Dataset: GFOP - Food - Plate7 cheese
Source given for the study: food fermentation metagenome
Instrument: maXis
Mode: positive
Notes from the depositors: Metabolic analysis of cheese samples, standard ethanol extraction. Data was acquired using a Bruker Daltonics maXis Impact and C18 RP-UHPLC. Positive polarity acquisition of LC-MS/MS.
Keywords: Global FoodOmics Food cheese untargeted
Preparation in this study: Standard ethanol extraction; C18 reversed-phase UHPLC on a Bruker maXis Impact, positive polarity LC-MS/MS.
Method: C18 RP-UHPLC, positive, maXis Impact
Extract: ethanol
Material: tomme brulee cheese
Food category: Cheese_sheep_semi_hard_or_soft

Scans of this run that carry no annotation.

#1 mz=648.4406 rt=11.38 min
mz,intensity
648.4420,999
389.2484,56
380.2532,33
447.2838,32

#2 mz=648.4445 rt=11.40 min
mz,intensity
648.4402,999
389.2562,48
505.3396,40
621.4175,38
467.3102,30
563.3850,29
380.2498,28
525.8477,28
371.2502,22

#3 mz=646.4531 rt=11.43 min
mz,intensity
447.2936,999
467.8019,777
117.0911,516
438.2918,473
389.2548,431
632.4113,412
467.3046,407
632.1058,402
409.2669,398
621.4297,388
505.3412,374
496.3244,369

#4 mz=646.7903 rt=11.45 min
mz,intensity
389.2545,999
447.2911,959
563.3715,679
632.4246,662
409.2733,548
632.0872,525
496.3355,502
621.4149,445
313.1989,434

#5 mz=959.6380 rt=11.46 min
mz,intensity
959.6375,999
591.3796,63
957.6626,62
200.1220,57
99.0797,52
823.5427,51
649.4129,50
707.4511,49
957.1781,36
115.0758,34
475.2877,31
881.5830,31
359.1975,31
117.0912,27
319.2133,26
765.4896,25

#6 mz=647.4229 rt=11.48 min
mz,intensity
647.4222,999
505.3222,96
496.3218,90
313.1998,82
438.7933,82
467.3112,76
632.0904,73
409.2646,71
533.3254,60
475.2861,58

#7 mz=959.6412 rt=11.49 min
mz,intensity
959.6407,999
957.6717,46
707.4573,45
533.3247,43
649.4144,42
417.2533,32
823.5370,30
186.1229,29
957.1616,25

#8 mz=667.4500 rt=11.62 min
mz,intensity
667.4503,999
651.7698,64
652.0963,52
300.2927,47
380.2538,41

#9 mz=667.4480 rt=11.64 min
mz,intensity
667.4469,999
652.1039,56
311.2936,43
505.3456,32
651.4427,28
409.2737,25
452.2939,25
591.3774,25

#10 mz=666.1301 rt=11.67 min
mz,intensity
533.3276,999
87.0474,944
475.2874,936
651.4291,908
389.2514,863
409.2639,826
525.3563,818
652.4415,754
487.3275,718
467.3089,708
663.4675,699
438.2857,690

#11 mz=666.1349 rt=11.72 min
mz,intensity
651.4310,999
423.2623,819
389.2487,775
409.2674,769
651.7751,707
438.2849,679
481.3021,612
447.2925,578
568.3729,528
591.3802,511
475.2848,488
622.4207,483
157.1001,460
533.3259,460
510.3260,449
496.3289,443
525.3544,427

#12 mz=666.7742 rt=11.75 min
mz,intensity
666.7730,999
651.7726,124
380.2457,110
621.4142,93
554.3632,84
505.3299,80
475.2825,77
447.2931,76
663.4611,72
389.2445,65

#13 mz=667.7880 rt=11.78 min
mz,intensity
667.7881,999
300.2878,29
496.2690,26
438.2890,26
389.2555,25
282.2762,23
651.4307,22
342.2245,22
563.3765,22
371.2603,21

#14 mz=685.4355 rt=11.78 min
mz,intensity
685.4358,999
683.4453,31

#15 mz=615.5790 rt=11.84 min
mz,intensity
615.5809,999
615.5032,45

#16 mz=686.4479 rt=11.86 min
mz,intensity
686.4481,999
671.1181,92
683.4360,72

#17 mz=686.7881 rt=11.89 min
mz,intensity
686.7935,999
671.1166,93
670.7864,90
423.2566,53
683.4286,46
649.4067,45
394.2366,42
452.2804,42
200.1246,39
380.2420,39

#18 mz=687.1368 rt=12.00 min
mz,intensity
687.1360,999
685.4368,154
671.1177,38
409.2648,35
380.2418,31
679.4469,27
621.4195,25
505.3315,25
563.3853,23
380.7461,22
417.2416,21
438.2937,21

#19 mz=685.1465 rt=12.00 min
mz,intensity
683.4349,999
670.7741,664
438.2898,511
671.1118,500
380.2401,452
671.4428,452
424.2611,447

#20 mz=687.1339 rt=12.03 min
mz,intensity
687.1363,999
685.4412,112
467.3076,35
685.3760,27
670.7849,23
438.2878,23
447.2998,22
342.2171,22
467.8089,22
621.4221,20
496.3310,19

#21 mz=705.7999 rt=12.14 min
mz,intensity
705.7994,999
690.8013,65
703.5421,53
423.2674,41
510.3226,41

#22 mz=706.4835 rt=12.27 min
mz,intensity
706.4803,999
704.5485,42

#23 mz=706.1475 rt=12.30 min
mz,intensity
706.1464,999
409.2602,46
409.7678,36

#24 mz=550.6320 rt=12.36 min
mz,intensity
550.6301,999

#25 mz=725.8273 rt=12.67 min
mz,intensity
725.8281,999
685.4352,58
723.4916,48
603.5349,45

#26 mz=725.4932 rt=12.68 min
mz,intensity
725.4933,999
723.5022,112
603.5339,98
685.4289,71
625.5172,68
605.5490,65
